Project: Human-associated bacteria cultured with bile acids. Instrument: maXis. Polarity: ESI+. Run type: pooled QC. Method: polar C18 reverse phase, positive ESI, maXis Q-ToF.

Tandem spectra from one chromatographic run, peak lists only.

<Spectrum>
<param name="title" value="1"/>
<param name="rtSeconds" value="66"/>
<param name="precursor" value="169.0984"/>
<Mz>84.9587 88.9518 93.0727 96.9427 102.9716 129.9354 154.9966</Mz>
<I>1.00 0.10 0.07 0.07 0.31 0.05 0.07</I>
</Spectrum>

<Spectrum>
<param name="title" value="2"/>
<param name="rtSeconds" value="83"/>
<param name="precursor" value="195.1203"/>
<Mz>77.0399 82.0269 82.9328 84.9600 96.9956 107.0475 108.0503 110.0577 128.9349 133.9125 135.0451 136.0956 137.0491 140.9526 149.0109 154.0707 155.0782 170.9171 186.9336 195.1235</Mz>
<I>0.14 0.05 0.05 0.14 0.05 0.72 0.12 0.08 0.06 0.08 1.00 0.07 0.11 0.08 0.07 0.08 0.07 0.15 0.26 0.12</I>
</Spectrum>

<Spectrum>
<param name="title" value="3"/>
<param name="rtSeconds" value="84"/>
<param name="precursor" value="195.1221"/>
<Mz>81.9577 82.9298 83.9424 84.9609 85.0666 91.0561 98.0593 107.0485 116.9520 118.9225 119.9504 122.9844 126.0433 127.0495 132.9635 135.0431 147.9144 167.0549 167.9767 168.0532 168.9237 188.9682</Mz>
<I>0.06 0.09 0.16 0.17 0.10 0.09 0.22 0.67 0.08 0.08 0.07 0.06 0.08 0.06 0.07 1.00 0.06 0.06 0.09 0.06 0.06 0.06</I>
</Spectrum>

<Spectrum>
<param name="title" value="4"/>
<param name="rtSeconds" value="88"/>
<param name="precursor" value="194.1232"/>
<Mz>83.9437 84.9563 88.0109 107.0489 108.0495 112.0101 118.9431 135.0429 135.0766 136.0434 141.9851 168.9254 169.1346 178.9275 188.9734</Mz>
<I>0.10 0.09 0.13 0.58 0.07 0.08 0.15 1.00 0.05 0.10 0.10 0.10 0.06 0.08 0.05</I>
</Spectrum>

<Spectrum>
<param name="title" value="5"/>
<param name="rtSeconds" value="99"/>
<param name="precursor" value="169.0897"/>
<Mz>80.0480 84.9598 86.9511 88.9526 92.0484 92.8978 109.0642 116.9658 128.9507 133.9605 141.9786 145.0573</Mz>
<I>0.08 1.00 0.06 0.05 0.07 0.04 0.10 0.05 0.05 0.05 0.05 0.10</I>
</Spectrum>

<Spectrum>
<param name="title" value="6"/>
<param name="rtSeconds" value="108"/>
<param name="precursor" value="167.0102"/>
<Mz>80.9919 84.0795 84.9587 88.9485 93.0697 102.9665 103.0554 106.0665 110.9754 116.9312 120.0796 121.0818 124.0339 143.9966 164.0836</Mz>
<I>0.05 0.05 1.00 0.07 0.04 0.07 0.20 0.08 0.06 0.06 0.24 0.09 0.07 0.09 0.06</I>
</Spectrum>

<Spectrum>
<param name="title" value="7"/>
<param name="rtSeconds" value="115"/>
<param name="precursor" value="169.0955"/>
<Mz>84.9592 86.9557 102.9701 105.0684 106.0611 119.9402 122.0914 124.9702 125.0781 128.0491 142.9821 143.9999</Mz>
<I>1.00 0.06 0.07 0.07 0.05 0.10 0.07 0.07 0.10 0.08 0.09 0.12</I>
</Spectrum>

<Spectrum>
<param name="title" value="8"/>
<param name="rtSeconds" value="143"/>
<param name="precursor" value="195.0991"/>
<Mz>81.0320 84.0437 84.9591 98.0491 100.0784 107.0530 109.9256 112.1140 120.0789 135.0448 136.0483 143.0340 144.9892 146.9454 147.9604 149.9360 174.9837 177.0988</Mz>
<I>0.08 0.05 0.09 0.08 0.08 0.23 0.07 0.11 0.08 1.00 0.17 0.06 0.09 0.06 0.08 0.06 0.06 0.09</I>
</Spectrum>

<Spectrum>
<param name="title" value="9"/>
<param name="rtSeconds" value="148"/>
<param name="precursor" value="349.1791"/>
<Mz>88.9955 98.9811 129.1046 133.9910 140.9189 160.9447 183.0575 186.9874 192.9095 206.8831 215.0619 226.1254 229.0465 243.1860 245.9381 246.9106 248.9619 268.1628 271.0611 284.8029 334.9592 349.1833</Mz>
<I>0.06 0.09 0.08 0.07 0.09 0.10 0.07 0.07 0.08 0.08 0.07 0.09 0.08 0.08 0.08 0.10 0.09 0.07 0.07 0.08 0.09 1.00</I>
</Spectrum>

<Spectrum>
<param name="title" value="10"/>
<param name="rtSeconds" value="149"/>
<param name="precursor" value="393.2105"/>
<Mz>113.1046 115.0836 118.9926 120.0809 130.9990 138.0373 145.0498 159.0141 163.0326 217.1108 267.1070 271.9507 289.1140 305.0007 309.8651 312.8652 312.9084 335.8630 346.6873 350.8767 365.1995 393.2093</Mz>
<I>0.07 0.06 0.10 0.08 0.06 0.10 0.09 0.07 0.07 0.08 0.10 0.06 0.09 0.09 0.08 0.08 0.07 0.11 0.10 0.06 0.08 1.00</I>
</Spectrum>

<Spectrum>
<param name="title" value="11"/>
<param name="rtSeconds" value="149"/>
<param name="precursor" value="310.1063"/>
<Mz>77.9343 107.0480 123.0579 133.9687 149.0167 165.9905 174.0794 177.0235 195.0072 201.9552 210.0893 224.0569 229.0011 236.8797 238.0829 238.1652 239.0852 256.0946 267.0240 277.1135 282.0729 310.1097</Mz>
<I>0.08 0.10 0.09 0.10 0.09 0.08 0.09 0.12 0.10 0.09 0.09 0.09 0.13 0.08 1.00 0.09 0.37 0.09 0.08 0.11 0.11 0.54</I>
</Spectrum>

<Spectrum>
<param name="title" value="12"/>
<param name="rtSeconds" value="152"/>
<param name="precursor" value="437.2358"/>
<Mz>84.9609 134.0962 147.0284 155.0776 160.9218 178.8848 198.9442 207.1275 212.0630 223.0608 230.8999 266.8258 275.9020 295.0530 304.0717 319.8769 334.9715 346.9608 361.8640 378.8481 392.9428 437.2336</Mz>
<I>0.07 0.09 0.06 0.07 0.07 0.05 0.06 0.09 0.07 0.06 0.09 0.08 0.05 0.05 0.05 0.07 0.05 0.10 0.06 0.06 0.06 1.00</I>
</Spectrum>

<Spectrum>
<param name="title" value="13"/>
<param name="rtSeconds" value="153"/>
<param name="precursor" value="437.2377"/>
<Mz>95.0612 129.1003 159.0499 206.9213 213.0361 235.8939 258.9329 290.0143 300.8474 304.8937 305.0279 310.2250 318.2027 327.0084 334.8476 344.9339 345.8207 372.9884 375.9357 387.2831 397.1953 437.2326</Mz>
<I>0.10 0.08 0.09 0.07 0.07 0.07 0.09 0.07 0.09 0.06 0.08 0.08 0.10 0.09 0.08 0.10 0.07 0.08 0.07 0.07 0.07 1.00</I>
</Spectrum>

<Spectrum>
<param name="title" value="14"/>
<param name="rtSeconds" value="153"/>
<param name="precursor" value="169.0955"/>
<Mz>81.9568 84.9590 85.9625 96.9361 97.0078 98.0160 100.9518 104.9618 125.9861 139.0876 142.1262</Mz>
<I>0.05 1.00 0.06 0.09 0.11 0.09 0.09 0.08 0.05 0.12 0.11</I>
</Spectrum>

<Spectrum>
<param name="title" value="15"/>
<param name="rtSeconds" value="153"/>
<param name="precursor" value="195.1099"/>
<Mz>96.0437 106.9652 107.0480 124.9894 132.9298 135.0437 136.0488 136.0975 162.9183 172.9594 178.9192</Mz>
<I>0.06 0.03 0.22 0.06 0.05 1.00 0.14 0.05 0.05 0.03 0.03</I>
</Spectrum>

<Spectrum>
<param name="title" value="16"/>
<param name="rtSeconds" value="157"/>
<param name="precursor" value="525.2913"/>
<Mz>90.9743 96.0881 172.9006 176.0891 176.8962 233.9415 265.8468 319.0342 332.6709 341.2203 362.8467 376.8099 382.3612 395.2496 398.3419 401.0829 405.8565 405.9189 413.4356 440.9554 522.2625 525.2906</Mz>
<I>0.06 0.09 0.06 0.13 0.06 0.08 0.07 0.06 0.08 0.06 0.07 0.05 0.06 0.08 0.06 0.06 0.05 0.05 0.09 0.07 0.06 1.00</I>
</Spectrum>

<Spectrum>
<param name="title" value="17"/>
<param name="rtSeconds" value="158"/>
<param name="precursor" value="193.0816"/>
<Mz>78.9230 80.9422 89.0377 98.0571 106.0632 107.0510 107.1153 108.9279 109.0435 113.0585 115.0053 120.0587 132.9276 135.0448 136.0499 140.9503 147.0290 148.0683 148.8988 152.9609 165.0331</Mz>
<I>0.11 0.11 0.16 0.09 0.07 0.30 0.04 0.06 0.11 0.12 0.05 0.07 0.11 1.00 0.11 0.05 0.07 0.07 0.08 0.08 0.11</I>
</Spectrum>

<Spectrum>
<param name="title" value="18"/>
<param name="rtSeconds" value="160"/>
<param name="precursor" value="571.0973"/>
<Mz>146.0689 208.0180 226.0281 279.0919 293.0139 294.0195 295.0103 301.0726 302.0766 303.0694 319.0856 569.3148</Mz>
<I>0.01 0.01 0.03 0.02 0.17 0.02 0.02 1.00 0.15 0.06 0.01 0.03</I>
</Spectrum>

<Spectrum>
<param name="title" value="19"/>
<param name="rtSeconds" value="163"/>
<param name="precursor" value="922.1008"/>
<Mz>225.1246 261.1197 267.1058 279.0872 280.1063 282.9068 291.1131 293.0149 301.0736 302.0755 304.1778 315.0010 323.0475 325.0521 500.5520 625.1067 666.0724 679.8762 702.3035 731.8859 836.4951 912.5280</Mz>
<I>0.08 0.07 0.06 0.12 0.06 0.08 0.08 0.08 1.00 0.15 0.07 0.08 0.18 0.07 0.08 0.09 0.07 0.08 0.07 0.06 0.07 0.06</I>
</Spectrum>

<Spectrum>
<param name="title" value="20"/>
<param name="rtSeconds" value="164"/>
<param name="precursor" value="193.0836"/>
<Mz>86.0610 93.0588 95.0584 97.9898 103.9219 105.0680 107.0480 128.0648 135.0445 136.0435 136.9175 140.0172 148.0524 150.0172 153.9788 157.0571 162.0311 166.0306 170.9086 170.9782 178.9223</Mz>
<I>0.09 0.10 0.08 0.05 0.05 0.08 0.70 0.07 1.00 0.08 0.05 0.10 0.07 0.10 0.10 0.11 0.07 0.06 0.10 0.08 0.09</I>
</Spectrum>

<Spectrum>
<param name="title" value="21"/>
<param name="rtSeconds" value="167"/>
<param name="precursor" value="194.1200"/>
<Mz>83.0855 84.9599 94.0302 95.0461 98.0027 102.9660 107.0500 108.0430 118.9828 124.0173 131.0851 135.0433 135.1068 136.0464 136.9381 141.9684 142.0474 162.1081 170.9284 173.0073 176.8981 178.9455</Mz>
<I>0.05 0.18 0.05 0.06 0.08 0.08 0.84 0.05 0.08 0.06 0.05 1.00 0.06 0.19 0.05 0.08 0.05 0.05 0.06 0.04 0.07 0.07</I>
</Spectrum>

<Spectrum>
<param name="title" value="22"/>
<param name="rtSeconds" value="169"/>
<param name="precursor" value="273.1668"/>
<Mz>75.0012 82.0678 84.0803 84.9590 92.0484 93.0575 108.0441 110.0586 116.0279 116.9295 119.9628 141.8831 156.0109 158.0038 168.9491 170.9679 203.8768 210.9183 235.9291 245.0814 259.9240 273.1635</Mz>
<I>0.08 0.07 0.06 0.17 0.75 0.06 1.00 0.12 0.17 0.05 0.08 0.06 0.48 0.11 0.06 0.06 0.06 0.06 0.06 0.06 0.08 0.31</I>
</Spectrum>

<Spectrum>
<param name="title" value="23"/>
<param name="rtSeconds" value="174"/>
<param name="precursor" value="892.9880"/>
<Mz>156.0128 267.1157 285.0209 287.0249 306.1420 307.0099 328.9826 411.7330 463.0858 482.9812 484.4916 509.0999 536.9350 559.9045 608.9639 610.9913 624.9930 625.9910 626.9916 627.9794 628.9694 629.0005</Mz>
<I>0.19 0.11 0.59 0.19 0.12 0.38 0.19 0.14 0.11 0.15 0.14 0.13 0.13 0.15 0.16 0.19 1.00 0.28 0.63 0.14 0.16 0.21</I>
</Spectrum>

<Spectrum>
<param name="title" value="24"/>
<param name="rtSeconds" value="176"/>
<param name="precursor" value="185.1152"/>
<Mz>84.9592 90.9066 90.9472 91.0513 95.9504 97.9679 97.9920 98.9870 101.0752 101.9503 102.9440 106.9624 118.9467 122.9494 124.9715 136.9509 137.0481 144.0721 149.0392 150.9265 152.9264 169.9625</Mz>
<I>1.00 0.09 0.23 0.11 0.08 0.31 0.19 0.12 0.14 0.09 0.09 0.12 0.13 0.13 0.11 0.17 0.12 0.10 0.12 0.09 0.10 0.12</I>
</Spectrum>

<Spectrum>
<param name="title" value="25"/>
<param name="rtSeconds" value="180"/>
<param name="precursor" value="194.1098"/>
<Mz>79.0552 81.0588 84.9633 107.0495 108.0496 116.9341 121.0896 134.9079 135.0444 136.0481 140.9541 143.9428 150.9162 154.0498 157.0236 163.0385 167.0427 170.9640 178.9211 183.8901 186.9712 187.9743</Mz>
<I>0.04 0.04 0.10 0.36 0.05 0.06 0.05 0.06 1.00 0.14 0.05 0.05 0.06 0.04 0.05 0.05 0.08 0.10 0.05 0.06 0.05 0.08</I>
</Spectrum>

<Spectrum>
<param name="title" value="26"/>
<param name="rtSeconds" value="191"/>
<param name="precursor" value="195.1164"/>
<Mz>78.9229 81.0366 84.9392 88.9938 91.0522 97.0719 107.0486 123.0089 126.9536 135.0448 135.0829 136.0442 137.0540 138.0685 151.9316 153.0995 154.9697 155.0805 156.9599 158.9217 170.9247 190.9976</Mz>
<I>0.06 0.06 0.05 0.04 0.11 0.06 0.13 0.04 0.08 1.00 0.04 0.04 0.07 0.03 0.05 0.05 0.04 0.03 0.05 0.04 0.03 0.04</I>
</Spectrum>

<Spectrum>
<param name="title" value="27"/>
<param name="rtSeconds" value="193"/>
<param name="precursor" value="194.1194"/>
<Mz>82.9339 91.0559 95.0586 99.9852 100.0757 102.9731 107.0492 113.9393 128.9729 134.0979 135.0443 136.0473 137.0837 140.9486 150.9653 152.9348 155.9874 162.9181 170.9618 175.0040 191.9381</Mz>
<I>0.10 0.08 0.03 0.06 0.06 0.05 0.91 0.05 0.03 0.05 1.00 0.05 0.04 0.07 0.06 0.04 0.05 0.05 0.12 0.04 0.07</I>
</Spectrum>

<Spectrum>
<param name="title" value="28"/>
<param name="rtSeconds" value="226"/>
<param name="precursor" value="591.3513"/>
<Mz>91.0533 105.0676 115.0595 141.0736 155.0828 160.9472 178.9073 193.0492 218.1071 233.1326 272.9079 278.1901 279.1951 280.1801 280.2001 334.7652 348.9539 363.9267 372.7724 378.0408 411.1236 527.1982</Mz>
<I>0.04 0.03 0.04 0.05 0.04 0.03 0.02 0.03 0.03 0.13 0.03 1.00 0.18 0.03 0.03 0.03 0.03 0.02 0.03 0.03 0.02 0.03</I>
</Spectrum>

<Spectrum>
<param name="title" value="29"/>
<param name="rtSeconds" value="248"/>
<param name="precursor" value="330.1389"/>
<Mz>88.9484 114.9828 130.0654 138.9943 152.8876 155.0192 157.0192 168.0787 171.1191 180.9040 185.8941 186.9240 189.1337 192.9468 228.1433 244.8672 245.0776 282.0764 283.0767 284.0901 293.9596 302.1003</Mz>
<I>0.07 0.06 0.11 0.10 0.07 0.08 0.09 0.06 0.05 0.09 0.07 0.09 0.06 0.06 0.09 0.08 0.05 0.04 0.06 1.00 0.09 0.12</I>
</Spectrum>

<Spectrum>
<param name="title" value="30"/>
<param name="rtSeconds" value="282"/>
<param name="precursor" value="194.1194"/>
<Mz>85.9443 89.0399 94.0513 107.0485 111.0826 126.9744 128.9674 130.9283 135.0423 137.0543 150.0134 150.0858 150.8988 154.9312 194.1179</Mz>
<I>0.07 0.06 0.08 0.59 0.05 0.07 0.07 0.06 1.00 0.09 0.04 0.05 0.05 0.06 0.10</I>
</Spectrum>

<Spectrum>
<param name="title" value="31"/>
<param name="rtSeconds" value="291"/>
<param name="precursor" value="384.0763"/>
<Mz>180.9268 195.0167 251.8741 253.1325 259.1857 268.0902 280.0615 294.1001 300.1223 310.0880 316.0842 317.0893 322.1012 323.1098 328.0833 334.0969 345.0784 346.0971 348.1033 354.1656 364.1100 384.0718</Mz>
<I>0.10 0.13 0.10 0.09 0.14 0.34 0.17 0.14 0.13 0.30 0.18 0.17 1.00 0.13 0.36 0.53 0.11 0.15 0.12 0.10 0.20 0.54</I>
</Spectrum>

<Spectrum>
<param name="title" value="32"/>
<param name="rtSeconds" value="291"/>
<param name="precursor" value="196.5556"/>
<Mz>84.9598 88.9866 91.0532 98.0607 101.9399 103.9524 135.0434 151.0753 167.0289 168.0876 184.1205 192.9499 194.1179</Mz>
<I>0.36 0.12 0.17 0.14 0.15 0.16 1.00 0.12 0.11 0.10 0.24 0.20 0.21</I>
</Spectrum>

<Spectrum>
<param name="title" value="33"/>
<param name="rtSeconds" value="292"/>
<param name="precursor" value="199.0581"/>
<Mz>78.0427 88.9890 91.0556 121.1077 135.9471 138.9635 150.9551 154.0733 155.0841 157.0898 157.9610 158.9678 162.9196 170.1406 176.9841 184.1114 194.9900</Mz>
<I>0.23 0.43 0.36 0.22 0.11 0.20 0.22 0.15 0.22 0.14 0.14 0.32 0.13 0.14 0.19 1.00 0.18</I>
</Spectrum>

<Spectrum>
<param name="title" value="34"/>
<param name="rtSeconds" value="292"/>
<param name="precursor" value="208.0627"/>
<Mz>84.9600 90.9141 107.0013 107.0487 110.0596 115.9642 116.9689 120.9807 128.0647 130.0173 131.0040 136.9332 148.1213 149.0223 158.9690 160.9251 167.0725 175.0342 184.1114 192.1461 194.9799 206.0622</Mz>
<I>1.00 0.31 0.30 0.37 0.42 0.19 0.21 0.21 0.23 0.28 0.54 0.19 0.21 0.27 0.24 0.24 0.28 0.31 0.35 0.40 0.26 0.41</I>
</Spectrum>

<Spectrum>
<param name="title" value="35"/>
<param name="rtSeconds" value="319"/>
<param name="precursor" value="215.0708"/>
<Mz>79.0570 82.9830 84.9614 84.9959 102.9684 104.9711 127.0850 130.9315 133.9702 158.9276 188.1288 190.0468 200.0765 212.1104</Mz>
<I>0.38 0.35 1.00 0.36 0.27 0.53 0.41 0.41 0.27 0.33 0.33 0.37 0.37 0.76</I>
</Spectrum>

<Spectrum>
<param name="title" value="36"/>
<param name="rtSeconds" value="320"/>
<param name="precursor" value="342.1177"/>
<Mz>84.9570 160.1176 200.9909 268.0952 269.1008 286.1133 298.0741 305.0879 313.1333 314.0850 316.0840 319.1758 320.1660 323.1053 324.0461 328.1066 330.0398 333.1123 334.0961 339.3564 340.1262 342.1190</Mz>
<I>0.06 0.07 0.05 1.00 0.34 0.07 0.08 0.08 0.06 0.28 0.09 0.06 0.06 0.06 0.06 0.38 0.07 0.08 0.13 0.06 0.16 0.28</I>
</Spectrum>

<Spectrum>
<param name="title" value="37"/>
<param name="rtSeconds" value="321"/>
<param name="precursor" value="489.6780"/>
<Mz>268.0966 269.1017 305.0816 314.0867 316.0851 319.0969 328.1017 329.1043 333.1127 333.2924 334.1123 342.1173 343.1204 344.1140 388.1048 489.6778</Mz>
<I>0.08 0.01 0.02 0.09 0.01 0.07 0.30 0.03 0.40 0.01 0.05 1.00 0.11 0.02 0.02 0.13</I>
</Spectrum>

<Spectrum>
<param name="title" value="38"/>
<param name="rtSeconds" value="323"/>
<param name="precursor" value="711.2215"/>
<Mz>276.0916 328.0764 334.0974 336.1207 337.1236 370.0626 378.0957 388.0678 398.0915 399.0946 400.0930 402.0888 416.1017 417.1047 418.1024 420.0944 434.1151 711.2208</Mz>
<I>0.01 0.01 0.02 0.13 0.04 0.02 0.01 0.04 0.78 0.16 0.03 0.02 1.00 0.20 0.03 0.01 0.02 0.02</I>
</Spectrum>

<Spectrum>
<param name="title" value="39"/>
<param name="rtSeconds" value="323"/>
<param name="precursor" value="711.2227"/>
<Mz>298.0781 316.0898 328.0817 334.0937 336.1208 337.1269 346.0984 370.0606 388.0688 398.0917 399.0951 400.0978 416.1021 417.1057 418.1060 420.1011 434.1147 711.2215</Mz>
<I>0.01 0.01 0.01 0.03 0.18 0.04 0.02 0.03 0.05 0.75 0.17 0.03 1.00 0.24 0.05 0.01 0.02 0.03</I>
</Spectrum>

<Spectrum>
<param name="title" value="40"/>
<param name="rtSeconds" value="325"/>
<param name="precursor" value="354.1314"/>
<Mz>184.1126 212.1079 240.0704 258.0810 268.0968 269.0995 276.0917 280.0641 286.1069 294.1015 298.0755 305.0803 314.0869 315.0888 316.0844 317.0895 319.0969 328.1023 333.1117 334.0960 335.0993 342.1162</Mz>
<I>0.03 0.08 0.04 0.05 1.00 0.18 0.10 0.06 0.03 0.03 0.11 0.06 0.25 0.03 0.20 0.03 0.10 0.22 0.07 0.22 0.03 0.19</I>
</Spectrum>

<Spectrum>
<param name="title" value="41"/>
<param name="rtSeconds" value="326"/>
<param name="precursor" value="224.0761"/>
<Mz>86.9760 90.9768 108.0450 108.9533 111.9821 113.9632 115.9427 121.0184 129.9771 135.0684 143.9992 158.9690 163.0333 163.0793 190.0434 190.0636 196.1178 202.8673 212.1102</Mz>
<I>0.23 0.23 0.27 0.23 0.22 1.00 0.26 0.15 0.21 0.21 0.15 0.20 0.27 0.15 0.32 0.23 0.24 0.22 0.50</I>
</Spectrum>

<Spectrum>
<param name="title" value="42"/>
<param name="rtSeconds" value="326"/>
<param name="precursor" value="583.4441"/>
<Mz>155.0155 177.0173 186.2246 218.9049 270.3142 271.3202 336.0331 336.1201 336.8929 337.1295 364.1091 388.0645 418.8885 430.0619 448.8564 469.7939 482.8771 489.1683 508.2092 515.1177 544.0245 558.0132</Mz>
<I>0.05 0.04 0.04 0.04 1.00 0.23 0.08 0.28 0.05 0.17 0.05 0.04 0.07 0.03 0.04 0.04 0.05 0.03 0.04 0.03 0.03 0.03</I>
</Spectrum>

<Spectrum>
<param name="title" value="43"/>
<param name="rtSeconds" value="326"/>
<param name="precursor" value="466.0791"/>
<Mz>106.9654 153.1395 191.0586 192.9443 194.9331 212.9500 236.8924 252.8780 286.8529 288.9622 291.0270 308.0829 322.8975 328.1102 336.1214 337.1213 338.1201 342.6881 360.8733 390.1025 394.3198 425.8434</Mz>
<I>0.09 0.24 0.06 0.08 0.08 0.07 0.06 0.08 0.10 0.09 0.06 0.09 0.06 0.08 1.00 0.14 0.10 0.07 0.06 0.06 0.08 0.06</I>
</Spectrum>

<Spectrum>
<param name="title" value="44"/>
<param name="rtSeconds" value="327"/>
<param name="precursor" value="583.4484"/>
<Mz>117.0695 188.0219 200.9575 211.0354 224.8842 240.9297 255.1273 270.3165 271.3162 274.1298 284.9121 307.0361 308.0941 336.1153 336.8911 350.8915 384.8046 388.0788 390.1158 424.8650 515.0210 539.1971</Mz>
<I>0.05 0.04 0.04 0.05 0.04 0.07 0.07 1.00 0.22 0.06 0.05 0.07 0.05 0.19 0.05 0.05 0.04 0.07 0.06 0.05 0.05 0.05</I>
</Spectrum>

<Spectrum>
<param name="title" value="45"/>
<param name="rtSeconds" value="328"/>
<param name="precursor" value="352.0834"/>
<Mz>116.0026 240.0692 258.0810 268.0965 269.1009 270.1072 276.0925 280.0655 281.0728 294.0977 298.0603 305.0799 314.0865 315.1099 316.0790 317.0884 319.0953 327.1212 328.0995 333.1037 334.0951 342.1245</Mz>
<I>0.05 0.09 0.11 1.00 0.16 0.10 0.16 0.08 0.05 0.11 0.04 0.09 0.50 0.06 0.07 0.11 0.05 0.05 0.08 0.05 0.20 0.05</I>
</Spectrum>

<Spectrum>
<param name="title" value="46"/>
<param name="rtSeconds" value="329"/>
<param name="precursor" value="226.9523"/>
<Mz>84.9957 97.9359 109.1038 113.9643 116.9701 116.9864 125.0780 144.9897 157.1037 163.0038 170.9607 172.1120 184.1077 190.0258 194.0046 207.0662 211.9274 212.1032 213.1008</Mz>
<I>0.47 0.35 0.63 0.57 0.54 0.53 0.65 0.53 0.41 1.00 0.85 0.63 0.54 0.54 0.56 0.43 0.51 0.79 0.68</I>
</Spectrum>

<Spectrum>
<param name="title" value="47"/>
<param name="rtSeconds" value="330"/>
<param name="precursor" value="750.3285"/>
<Mz>90.9772 102.0542 183.1309 280.9019 336.1199 336.9634 337.1250 338.0979 338.1209 338.8864 339.1281 344.8961 355.0129 419.0816 428.8011 437.1942 438.1938 439.2153 558.0002 558.7850 616.9422 668.9105</Mz>
<I>0.04 0.02 0.02 0.02 1.00 0.02 0.27 0.02 0.03 0.03 0.02 0.02 0.02 0.02 0.02 0.16 0.02 0.03 0.02 0.02 0.02 0.02</I>
</Spectrum>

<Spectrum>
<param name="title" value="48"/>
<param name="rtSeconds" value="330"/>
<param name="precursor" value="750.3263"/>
<Mz>84.0422 179.0809 246.9148 282.1305 299.9188 302.8954 321.9013 335.1045 336.1190 337.1251 338.1262 344.8892 403.6745 437.1937 438.1985 439.1973 522.8132 526.8101 594.7313 638.7794 695.7980 708.6620</Mz>
<I>0.02 0.01 0.02 0.02 0.02 0.02 0.02 0.02 1.00 0.24 0.03 0.03 0.02 0.19 0.04 0.03 0.02 0.02 0.01 0.02 0.02 0.02</I>
</Spectrum>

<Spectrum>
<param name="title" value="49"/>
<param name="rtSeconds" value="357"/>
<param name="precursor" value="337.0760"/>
<Mz>83.0825 86.0616 95.0836 101.0599 114.0885 128.0675 134.9298 136.0235 165.9817 172.9870 177.1658 202.9020 205.0499 227.1512 261.2525 265.8763 279.1221 282.2844 308.0851</Mz>
<I>0.67 0.55 0.87 0.47 0.67 0.69 0.82 0.55 0.96 0.58 0.89 0.64 0.58 0.56 0.60 0.84 0.65 1.00 0.80</I>
</Spectrum>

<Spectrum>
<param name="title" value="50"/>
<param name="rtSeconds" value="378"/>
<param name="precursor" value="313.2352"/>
<Mz>78.9850 95.0491 97.0995 101.0416 102.0930 166.9631 239.0164 240.8727 245.1615 267.9139 268.0973 268.9458 269.0951 286.1115 295.2116 313.2335</Mz>
<I>0.08 0.08 0.07 0.09 0.07 0.07 0.06 0.04 0.08 0.06 1.00 0.07 0.12 0.08 0.04 0.27</I>
</Spectrum>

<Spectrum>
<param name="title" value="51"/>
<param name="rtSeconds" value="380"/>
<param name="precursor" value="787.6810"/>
<Mz>115.9689 184.0728 242.9397 264.9231 310.9313 314.9003 341.3091 369.0002 378.9141 402.8839 404.8460 435.3232 446.9129 451.0841 456.9651 464.2318 482.8784 524.2988 588.7887 675.9266 705.0071 718.9940</Mz>
<I>0.05 1.00 0.10 0.05 0.19 0.06 0.06 0.05 0.12 0.06 0.06 0.05 0.06 0.05 0.06 0.05 0.07 0.05 0.05 0.05 0.06 0.05</I>
</Spectrum>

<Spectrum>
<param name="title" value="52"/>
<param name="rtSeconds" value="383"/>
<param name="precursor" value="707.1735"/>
<Mz>104.1099 158.9667 184.0719 185.0770 186.0847 192.0707 200.9524 226.9520 232.9067 247.0153 297.0897 298.8738 320.2308 331.8646 336.1212 362.8533 368.8855 378.9076 447.9010 470.7604 511.2059 707.1649</Mz>
<I>0.07 0.07 1.00 0.20 0.11 0.08 0.07 0.08 0.14 0.09 0.07 0.09 0.07 0.07 0.07 0.07 0.10 0.10 0.07 0.07 0.10 0.27</I>
</Spectrum>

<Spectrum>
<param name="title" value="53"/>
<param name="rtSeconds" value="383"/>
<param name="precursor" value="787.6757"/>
<Mz>90.9753 111.0394 128.9530 162.9597 183.9181 184.0741 185.0760 200.9510 237.1825 250.2601 259.1044 264.2704 310.9173 311.9294 371.2450 378.9144 394.9106 470.7548 529.0242 567.2522 647.5891 725.5010</Mz>
<I>0.05 0.03 0.06 0.04 0.04 1.00 0.08 0.17 0.03 0.03 0.04 0.04 0.06 0.04 0.03 0.10 0.04 0.04 0.04 0.03 0.03 0.03</I>
</Spectrum>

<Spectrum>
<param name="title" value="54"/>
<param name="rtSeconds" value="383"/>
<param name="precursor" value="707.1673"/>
<Mz>124.9977 158.9668 184.0725 185.0749 190.9270 200.9484 226.9488 238.9050 253.8845 258.0904 300.8864 313.2810 356.0647 372.8870 388.8596 436.9864 437.1897 440.9523 537.0853 560.8758 644.0086 645.0177</Mz>
<I>0.18 0.05 1.00 0.15 0.06 0.06 0.13 0.07 0.10 0.06 0.07 0.05 0.05 0.05 0.06 0.05 0.11 0.06 0.06 0.05 0.05 0.05</I>
</Spectrum>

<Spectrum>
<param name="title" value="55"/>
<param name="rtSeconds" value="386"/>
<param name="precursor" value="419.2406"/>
<Mz>90.9782 91.0514 105.0303 146.9806 228.9491 243.0620 245.0741 307.1165 321.1515 347.2132 355.1303 357.1310 361.3249 373.0565 394.3009 398.1736 416.3097 417.2287 419.2404</Mz>
<I>0.09 0.05 0.05 0.11 0.04 0.03 0.04 0.07 0.08 0.03 0.06 0.05 0.04 0.05 0.06 0.05 0.06 0.03 1.00</I>
</Spectrum>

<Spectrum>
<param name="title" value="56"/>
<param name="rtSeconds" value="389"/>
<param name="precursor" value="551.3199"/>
<Mz>121.0618 133.0841 144.9940 187.0574 209.0172 221.1449 242.9181 295.1802 303.1457 361.2416 403.8401 405.2597 429.2512 447.2597 471.2924 484.0693 491.2957 518.3028 539.4474 542.5563 549.3007 551.3178</Mz>
<I>0.04 0.05 0.06 0.05 0.03 0.06 0.04 0.04 0.05 0.06 0.04 0.06 0.03 0.05 0.03 0.04 0.03 0.04 0.04 0.04 0.09 1.00</I>
</Spectrum>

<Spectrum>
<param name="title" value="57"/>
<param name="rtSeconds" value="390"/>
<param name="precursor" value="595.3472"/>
<Mz>88.0395 90.9780 129.1107 184.8866 191.0521 215.0910 216.9204 252.8751 255.0306 255.1698 283.2622 300.2089 306.0828 325.1929 343.2055 429.1990 432.9272 468.7264 537.2915 553.4005 592.8666 595.3445</Mz>
<I>0.06 0.08 0.08 0.06 0.14 0.10 0.07 0.15 0.06 0.06 0.06 0.07 0.07 0.06 0.07 0.06 0.07 0.07 0.07 0.07 0.07 1.00</I>
</Spectrum>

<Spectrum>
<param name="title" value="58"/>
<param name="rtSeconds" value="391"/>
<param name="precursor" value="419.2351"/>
<Mz>83.0592 90.9754 109.0915 114.0536 128.9516 135.0597 144.9291 147.0873 148.9333 158.9658 184.0750 211.1786 217.0824 222.0591 224.8863 242.8472 282.1052 321.1434 351.1540 398.3729 412.3074 419.2393</Mz>
<I>0.09 0.23 0.12 0.08 0.11 0.10 0.12 0.16 0.08 0.16 0.13 0.08 0.12 0.10 0.09 0.12 0.08 0.13 0.08 0.09 0.08 1.00</I>
</Spectrum>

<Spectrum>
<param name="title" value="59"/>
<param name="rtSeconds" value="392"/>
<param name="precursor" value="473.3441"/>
<Mz>104.9913 115.9647 128.9480 135.0023 184.8898 200.9519 201.9597 233.1208 242.2482 347.1696 368.2105 369.1975 371.1641 416.3323 441.9763 470.1586 471.1791 471.3292 473.3433</Mz>
<I>0.04 0.03 0.03 0.03 0.07 0.12 0.03 0.03 0.02 0.03 0.04 0.02 0.02 0.04 0.03 0.03 0.03 0.08 1.00</I>
</Spectrum>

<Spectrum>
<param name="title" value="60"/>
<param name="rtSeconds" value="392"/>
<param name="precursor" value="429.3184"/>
<Mz>90.9763 109.1013 156.9785 158.9637 214.9295 226.9499 249.0153 261.1468 294.9371 311.2935 324.3246 361.2393 382.2302 389.2772 399.2552 426.3539 427.3014 429.3186</Mz>
<I>0.18 0.02 0.03 0.30 0.02 0.05 0.02 0.03 0.03 0.02 0.04 0.01 0.02 0.02 0.03 0.02 0.09 1.00</I>
</Spectrum>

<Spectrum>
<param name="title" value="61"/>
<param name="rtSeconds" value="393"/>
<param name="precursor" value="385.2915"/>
<Mz>83.0703 90.9755 95.0839 111.0132 120.9882 155.1080 166.1662 178.9927 182.8900 184.0747 184.8915 205.1041 207.0280 223.0633 225.0423 227.0290 227.7433 239.0703 281.0518 299.0650 383.2720 385.2909</Mz>
<I>0.02 0.03 0.03 0.03 0.02 0.02 0.02 0.03 0.02 0.03 0.09 0.03 0.07 0.07 0.12 0.02 0.02 0.03 0.02 0.07 0.07 1.00</I>
</Spectrum>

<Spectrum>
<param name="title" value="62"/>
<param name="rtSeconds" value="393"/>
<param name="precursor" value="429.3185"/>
<Mz>87.0442 90.9774 158.9650 159.9628 182.8960 226.9468 301.1380 311.3005 324.3345 373.1779 427.2976 429.3156</Mz>
<I>0.02 0.15 0.16 0.02 0.02 0.02 0.02 0.02 0.03 0.01 0.03 1.00</I>
</Spectrum>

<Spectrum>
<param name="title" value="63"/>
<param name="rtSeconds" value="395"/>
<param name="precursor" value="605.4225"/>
<Mz>128.9559 133.9860 200.9106 200.9529 222.8923 226.9541 228.9974 256.2663 262.9142 305.1404 336.9192 344.8198 358.8339 377.1814 416.1289 429.2843 603.3983 605.4265</Mz>
<I>0.09 0.06 0.04 0.30 0.05 0.05 0.03 0.04 0.05 0.03 0.04 0.05 0.03 0.04 0.05 0.03 0.06 1.00</I>
</Spectrum>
